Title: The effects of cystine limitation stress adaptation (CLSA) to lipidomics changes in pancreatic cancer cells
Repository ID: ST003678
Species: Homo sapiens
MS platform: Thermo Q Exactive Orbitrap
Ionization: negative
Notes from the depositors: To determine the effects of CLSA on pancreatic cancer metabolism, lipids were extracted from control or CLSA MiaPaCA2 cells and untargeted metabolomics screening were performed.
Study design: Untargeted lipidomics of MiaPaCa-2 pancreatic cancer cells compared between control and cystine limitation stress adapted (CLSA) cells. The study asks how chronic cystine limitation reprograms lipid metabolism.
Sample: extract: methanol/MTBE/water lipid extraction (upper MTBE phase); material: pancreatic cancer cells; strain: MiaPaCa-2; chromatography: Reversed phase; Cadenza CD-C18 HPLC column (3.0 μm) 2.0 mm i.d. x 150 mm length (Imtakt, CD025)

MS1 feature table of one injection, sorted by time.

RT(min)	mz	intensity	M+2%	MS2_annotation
18.00	758.5029	2.5e6	9
18.00	700.4962	2.4e6	-	PE 33:2, C38H72NO8P [M-H]-
18.00	145.0516	1.8e6	-
18.00	784.5185	1.6e6	-
18.06	663.4626	6.6e5	-
18.11	554.4804	5.9e6	-	C33H64NO5-
18.17	836.5874	1.1e6	-
18.22	788.5279	2.7e7	14	C45H76NO8P [M-H]-
18.22	885.5553	5.1e6	19	C47H83O13P [M-H]-
18.22	747.5691	2.9e6	-
18.22	840.5839	6.1e5	-
18.28	580.4958	4.3e6	-	C35H66NO5-
18.28	810.5697	3.2e6	18
18.28	897.5549	1.6e6	-	PI 39:5, C48H83O13P [M-H]-
18.28	736.4953	1.2e6	-	PE 36:5, C41H72NO8P [M-H]-
18.30	852.5822	4.8e7	15
18.30	762.5128	2.3e7	15
18.30	878.5974	1.1e7	22
18.30	746.5140	9.6e5	-
18.36	671.4680	1.6e6	-	PA 34:2, C37H69O8P [M-H]-
18.36	847.5408	1.4e6	-
18.36	869.5619	1.1e6	-
18.38	802.5648	8.7e7	13
18.38	826.5644	5.4e7	15
18.43	871.5400	1.4e6	-
18.43	645.4526	1.3e6	-
18.46	750.5344	9.7e7	11
18.46	1068.6754	5.7e6	20
18.46	619.4369	1.2e6	-
18.46	844.5406	1.2e6	-
18.48	776.5496	1.8e8	13
18.48	716.5117	8.1e5	-
18.48	843.5455	8.1e5	-
18.51	720.5008	6.6e6	-
18.51	821.5213	1.3e6	-
18.53	788.5282	2.6e6	-
18.53	834.5685	1.5e6	-
18.53	734.5157	1.2e6	-
18.53	738.5110	1.2e6	-
18.53	748.5365	1.2e6	-
18.53	760.4745	9.4e5	-
18.53	173.0463	8.7e5	-
18.53	733.5060	6.7e5	-
18.59	747.5688	1.9e8	12
18.59	687.5402	3.2e6	-
18.59	815.5567	1.6e6	-
18.64	906.6210	2.5e7	18
18.64	911.5694	2.7e6	-	PI 40:5, C49H85O13P [M-H]-
18.64	795.5426	6.3e5	-
18.66	453.3952	7.4e6	-
18.66	499.4006	5.2e6	-	C29H55O6-
18.66	227.2018	1.5e6	-
18.70	828.5800	6.7e7	14
18.70	722.5160	5.5e6	-	C41H74NO7P [M-H]-
18.70	773.5865	3.9e6	-	SM 36:2;O2, C41H81N2O6P [M+HCOO]-
18.70	885.5552	3.4e6	-
18.70	671.4679	8.2e5	-
18.74	764.5286	4.4e7	13	C43H76NO8P [M-H]-
18.74	790.5429	9.9e6	16
18.74	862.6026	4.0e6	-
18.74	909.5550	3.2e6	-
18.74	870.5534	7.8e5	-
18.74	717.4746	6.7e5	-
18.78	802.5648	9.8e7	14
18.81	738.5110	4.0e7	13	PE 36:4, C41H74NO8P [M-H]-
18.81	859.5386	8.3e5	-	PI 36:3, C45H81O13P [M-H]-
18.84	714.5114	4.3e7	12	PE 34:2, C39H74NO8P [M-H]-
18.84	836.5871	2.0e7	16
18.84	834.5329	1.9e7	-
18.84	706.3431	1.8e6	-
18.84	878.5978	1.4e6	-
18.89	662.4788	8.2e6	-	PE 30:0, C35H70NO8P [M-H]-
18.89	730.5059	3.9e6	-
18.93	688.4962	4.0e7	11
18.93	772.5339	1.1e7	-
18.93	733.5058	1.0e7	-
18.93	764.5527	3.0e6	-
18.93	659.5155	1.9e6	-
18.97	744.5663	2.9e7	-	C40H77NO8 [M+HCOO]-
18.97	698.4804	1.9e7	10
18.97	852.5823	1.6e6	-
19.02	746.5159	7.3e7	13
19.02	854.5977	1.7e7	13	C46H84NO8P [M+HCOO]-
19.02	568.4959	6.5e6	-	C34H66NO5-
19.02	736.5325	9.7e5	-
19.08	810.5699	7.4e6	20
19.08	866.5973	1.2e6	-
19.11	861.5558	3.4e7	15
19.11	740.5268	2.9e7	10
19.11	830.5862	3.8e6	-
19.11	786.5701	8.3e5	-
19.11	248.9734	7.3e5	-
19.16	835.5380	3.6e7	-	PI 34:1, C43H81O13P [M-H]-
19.16	231.9320	8.1e5	-
19.21	885.5553	1.3e8	17
19.21	774.5486	1.1e7	-	C45H78NO7P [M-H]-
19.21	911.5705	6.1e6	16	PI 40:5, C49H85O13P [M-H]-
19.21	713.2926	1.5e6	-
19.21	953.5440	1.2e6	-
19.24	816.5806	2.4e7	14
19.24	734.5379	4.7e6	-
19.24	760.5551	4.4e6	-
19.24	773.5389	2.6e6	-
19.24	908.6373	1.2e6	-
19.28	749.5870	1.5e7	13
19.28	786.5341	1.1e7	14	C42H77NO10P-
19.28	809.5230	4.8e6	-	PI 32:0, C41H79O13P [M-H]-
19.28	864.6180	3.2e6	-	C48H86NO7P [M+HCOO]-
19.28	752.5292	6.2e5	-
19.31	790.5653	4.8e7	13
19.35	748.5331	7.6e7	-
19.35	747.5213	3.4e7	-
19.35	764.5515	2.2e7	-
19.35	810.5316	4.1e6	-
19.35	904.6132	8.6e5	-
19.38	760.5187	2.4e7	12	C40H75NO10P-
19.38	837.5532	8.2e6	7
19.38	788.5854	4.3e6	-
19.41	812.5854	5.4e7	16
19.41	838.6029	1.9e7	16
19.44	880.6125	6.3e6	17
19.44	764.5258	2.7e6	-
19.44	734.5010	2.6e6	-	C38H73NO10P-
19.44	718.5066	1.4e6	-
19.47	766.5442	8.9e6	14
19.47	842.5991	2.3e6	-
19.51	762.5703	4.0e7	13
19.51	736.5531	3.3e7	12
19.51	854.5978	1.2e7	17
19.51	721.5061	9.2e6	-
19.51	774.5493	5.1e6	21
19.51	659.4678	3.6e6	-
19.51	786.5703	2.5e6	-
19.51	705.4750	1.0e6	-
19.51	779.5453	8.1e5	-
19.55	722.5163	1.3e8	12
19.55	878.5976	6.8e6	-
19.55	761.5862	2.6e6	-
19.55	159.0673	9.3e5	-
19.59	686.4807	7.8e6	12
19.59	746.5822	1.2e6	-
19.59	790.5074	1.2e6	-
19.63	861.5559	8.5e6	14	C45H83O13P [M-H]-
19.63	698.5168	1.9e6	-
19.63	906.6286	1.4e6	-	C50H88NO8P [M+HCOO]-
19.66	728.5271	1.1e7	12	PE 35:2, C40H76NO8P [M-H]-
19.66	814.6009	5.2e6	-
19.66	752.5280	4.6e6	-	PE 37:4, C42H76NO8P [M-H]-
19.66	778.5420	1.2e6	-	C44H78NO8P [M-H]-
19.71	850.6028	6.2e5	-
19.75	776.5651	1.1e7	41	C45H80NO7P [M-H]-
19.75	702.5118	8.5e6	9
19.75	672.4993	5.7e6	-
19.80	788.5859	3.1e7	13
19.80	786.5340	7.9e6	14
19.80	816.5565	1.5e6	-	PE 42:7, C47H80NO8P [M-H]-
19.80	676.4964	1.4e6	-	PE 31:0, C36H72NO8P [M-H]-
19.83	700.5324	1.8e6	-	C39H76NO7P [M-H]-
19.83	864.6181	9.0e5	-
19.89	724.5321	1.0e8	12	C41H76NO7P [M-H]-
19.89	792.5568	7.4e6	15
19.89	599.5016	8.8e5	-
19.92	582.5114	1.2e8	8
19.92	750.5495	8.3e7	13
19.92	754.5429	9.5e5	-
19.92	650.4999	8.6e5	-
19.96	699.4995	1.4e6	-	PA 36:2, C39H73O8P [M-H]-
19.96	840.6170	1.1e6	-
19.96	898.5840	1.0e6	-
19.96	875.5713	8.2e5	-
20.01	830.5955	1.4e8	15
20.04	790.5441	2.3e7	-	C45H78NO8P [M-H]-
20.04	887.5710	7.2e6	18	C47H85O13P [M-H]-
20.04	766.5443	3.9e6	-
20.04	608.5271	1.1e6	-
20.07	854.5977	7.9e6	-	C47H85NO10P-
20.10	698.5166	1.9e6	-
20.10	719.4903	8.1e5	-
20.12	674.5171	2.4e6	-	C37H74NO7P [M-H]-
20.12	736.5312	1.2e6	-
20.15	804.5805	4.1e8	13
20.15	702.5118	4.5e6	-
20.15	812.5484	3.7e6	14
20.15	673.4854	3.3e6	8	PA 34:1, C37H71O8P [M-H]-
20.15	814.6002	3.2e6	-
20.15	872.5696	1.5e6	-
20.15	805.3149	1.2e6	-
20.15	849.5564	1.1e6	-
20.15	803.8653	1.1e6	-
20.15	745.5623	7.8e5	-
20.24	856.6131	6.2e6	16	C46H86NO8P [M+HCOO]-
20.24	838.6027	6.7e5	-
20.26	778.5654	1.7e8	12
20.26	774.5342	3.2e6	-	C41H77NO10P-
20.26	647.4679	2.6e6	-
20.26	846.5543	1.6e6	-
20.26	1096.7046	1.1e6	-
20.26	693.4757	6.6e5	-
20.26	826.6012	6.5e5	-
20.26	802.6015	6.4e5	-
20.30	700.5322	6.1e6	-
20.35	581.5275	1.2e7	-
20.35	913.5860	8.1e6	-	PI 40:4, C49H87O13P [M-H]-
20.35	776.5881	4.5e6	-
20.35	724.5323	4.5e6	-
20.35	738.5475	2.2e6	-
20.35	764.5647	1.4e6	-
20.35	822.5694	7.2e5	-
20.41	750.5741	7.6e6	-
20.41	736.5320	2.9e6	-
20.41	866.6336	2.1e6	-
20.41	746.5359	1.0e6	-
20.46	775.6022	2.3e7	10	C42H84N2O8P-
20.46	934.6522	3.4e6	-
20.46	734.3744	2.2e6	-
20.46	810.5320	1.4e6	-
20.46	231.9321	7.9e5	-
20.51	742.5425	1.3e8	11
20.51	838.5669	9.8e6	15
20.51	887.5712	5.8e6	-	C47H85O13P [M-H]-
20.51	834.5294	1.1e6	-
20.51	758.5394	1.0e6	-
20.55	766.5444	1.1e8	14
20.55	792.5587	3.0e7	14	PE 40:5, C45H80NO8P [M-H]-
20.55	584.5272	1.1e7	7
20.55	761.5392	5.1e6	13
20.55	726.5115	4.8e6	13
20.58	840.6187	8.8e6	16
20.58	864.6178	2.2e6	-
20.61	686.5172	1.3e6	-	C38H74NO7P [M-H]-
20.65	716.5272	1.9e8	12
20.65	784.5161	2.2e6	-
20.65	889.5846	2.0e6	-
20.65	777.5661	1.8e6	-
20.67	792.5829	6.1e6	-
20.67	726.5476	4.6e6	12
20.67	770.5641	6.4e5	-
20.73	690.5120	2.2e7	10	PE 32:0, C37H74NO8P [M-H]-
20.73	774.5494	1.5e7	-	C45H78NO7P [M-H]-
20.73	764.5644	2.5e6	-
20.73	866.6338	2.3e6	-
20.73	853.6506	9.3e5	-
20.73	714.5478	6.9e5	-
20.77	750.5498	3.7e7	-
20.77	738.5477	4.2e6	14
20.77	814.6017	3.2e6	-
20.77	908.6438	1.5e6	21
20.81	844.6140	1.5e7	15
20.81	856.6134	6.5e6	17
20.81	772.5998	6.0e6	-
20.81	814.5645	4.6e6	13	C44H81NO10P-
20.81	882.6287	3.8e6	18
20.81	838.6032	2.2e6	-
20.81	901.5863	1.5e6	-	C48H87O13P [M-H]-
20.81	780.5574	1.1e6	-
20.81	802.5766	6.2e5	-
20.86	863.5715	4.1e7	16
20.86	818.5957	2.0e7	14
20.86	778.5808	1.2e7	13
20.86	596.5270	7.1e6	-
20.86	741.3235	5.8e6	-
20.86	584.5272	3.2e6	-
20.86	688.5320	2.4e6	-
20.86	724.5325	1.6e6	-
20.86	931.5577	6.3e5	-
20.92	788.5859	1.3e7	-
20.92	231.9320	1.4e6	-
20.92	745.5520	8.8e5	-
21.01	837.5562	7.7e6	16
21.01	568.5322	6.5e5	-
21.03	752.5654	7.8e7	13
21.03	776.5633	2.0e7	-
21.03	775.5546	1.5e7	-
21.03	816.6166	1.0e7	-
21.03	889.5868	6.2e6	14	C47H87O13P [M-H]-
21.06	788.5496	7.3e7	12
21.06	762.5707	1.5e7	-
21.06	820.5515	1.2e6	-
21.10	866.6342	2.5e6	17
21.12	840.6188	7.1e6	18
21.16	792.5793	3.3e6	43
21.16	777.6180	9.2e5	-
21.19	790.6014	8.8e7	12
21.19	762.5346	4.4e6	-
21.19	779.5844	1.9e6	-
21.19	858.5903	1.9e6	12
21.19	821.5989	9.0e5	-
21.21	882.6288	2.1e6	23
21.21	814.5641	1.7e6	16
21.21	802.5637	8.5e5	-
21.25	768.5601	1.7e7	12
21.25	726.5479	6.1e6	-
21.25	756.5605	5.6e6	14
21.25	749.5397	1.2e6	-
21.28	750.5499	2.9e7	-
21.33	145.0516	1.6e6	-
21.33	716.5271	8.0e5	-
21.33	764.6588	7.7e5	-
21.33	687.5008	7.4e5	-	PA 35:1, C38H73O8P [M-H]-
21.37	764.5863	1.2e8	12
21.37	832.5728	2.1e6	12
21.37	780.5580	7.8e5	-
21.40	700.5326	4.5e7	-	C39H76NO7P [M-H]-
21.40	789.6165	7.1e5	-
21.40	856.6137	6.7e5	-
21.43	768.5215	1.0e6	-
21.48	730.5425	2.2e7	11
21.48	728.5635	1.3e7	-
21.48	798.5311	6.9e5	-	C41H78NNaO10P-
21.57	752.5654	3.8e7	13
21.57	778.5804	2.1e7	13
21.57	674.5172	3.5e6	-	C37H74NO7P [M-H]-
21.57	740.5632	1.2e6	-
21.57	704.5269	1.1e6	-
21.57	820.5516	9.4e5	-
21.63	858.6291	2.2e7	14
21.63	794.5753	2.0e7	12
21.63	828.5806	7.2e5	-
21.71	702.5481	4.9e7	11	C39H78NO7P [M-H]-
21.71	770.5369	1.3e6	-
21.71	1176.7659	8.7e5	32
21.75	778.6054	1.5e6	-
21.75	840.5820	7.3e5	-
21.80	610.5444	2.4e7	9
21.80	768.5599	3.5e6	-	C43H80NO8P [M-H]-
21.80	884.6438	9.4e5	16
21.80	988.7014	7.9e5	-
21.86	676.5328	5.6e6	15
21.86	820.5908	1.7e6	18	PE 42:5, C47H84NO8P [M-H]-
21.86	802.5655	8.3e5	-
21.89	832.6115	8.4e7	15
21.89	868.6496	4.2e6	16
21.89	829.6487	2.7e6	12	C46H90N2O8P-
21.89	900.6005	2.2e6	17
21.89	842.6346	1.8e6	17
21.89	766.5805	1.6e6	10
21.89	714.5481	7.3e5	-	C40H78NO7P [M-H]-
22.00	806.5963	4.2e7	13
22.00	728.5636	2.8e6	-
22.00	1014.7158	1.5e6	25
22.00	874.5854	1.2e6	-
22.04	770.5759	1.4e7	12	C43H82NO8P [M-H]-
22.04	855.6661	7.4e6	17
22.04	752.5654	2.4e6	-
22.09	778.5799	3.7e6	-
22.09	804.6193	1.7e6	-
22.09	755.5844	1.4e6	-
22.09	774.5703	1.1e6	-
22.15	762.4076	2.8e6	-
22.15	794.5755	1.5e6	-
22.15	716.5633	9.9e5	-	C40H80NO7P [M-H]-
22.15	782.5746	9.1e5	-
22.20	1261.8186	1.7e6	-
22.20	626.5506	1.2e6	-
22.20	796.5912	1.2e6	-
22.26	609.5604	2.3e7	10
22.26	803.6332	3.1e6	-
22.26	829.6479	2.2e6	-	SM 40:2;O2, C45H89N2O6P [M+HCOO]-
22.26	714.5477	1.2e6	-	C40H78NO7P [M-H]-
22.26	910.6594	7.2e5	-
22.31	744.5581	1.8e8	12
22.31	812.5469	3.7e6	14
22.31	868.6498	1.2e6	-
22.36	780.5961	9.0e6	13
22.36	231.9320	1.2e6	-
22.36	802.5805	1.1e6	-
22.36	744.5024	8.5e5	-
22.41	754.5811	5.9e6	11
22.41	842.5988	4.3e6	18
22.41	612.5602	2.2e6	-
22.41	891.6027	1.7e6	-
22.41	1164.7669	7.6e5	-
22.45	718.5432	8.7e6	12
22.45	778.5802	6.0e6	-	C45H81NO7P-
22.45	872.6450	1.1e6	-
22.51	852.6641	1.1e6	18
22.56	716.5638	2.5e6	-
22.56	846.6298	1.6e6	49
22.56	665.5387	1.1e6	-
22.56	1034.7417	7.8e5	-
22.62	769.3571	7.0e6	-
22.62	145.0516	1.8e6	-
22.62	173.0463	1.3e6	-
22.62	752.3673	1.3e6	-
22.62	800.6311	1.3e6	-
22.62	804.5968	1.2e6	-
22.67	816.6177	2.0e6	-
22.67	1002.7166	2.0e6	23
22.67	639.5235	1.9e6	-
22.73	780.5967	1.5e7	15
22.73	816.5806	2.7e6	16
22.73	624.5603	1.1e6	-
22.78	843.6668	6.6e6	15
22.78	848.5857	7.8e5	-
22.82	784.5913	1.6e6	12
22.82	868.6503	1.0e6	-
22.82	894.6656	6.9e5	-
22.88	790.6017	9.3e5	-
22.93	822.6064	1.4e6	-	PE 42:4, C47H86NO8P [M-H]-
22.93	806.6126	1.1e6	-
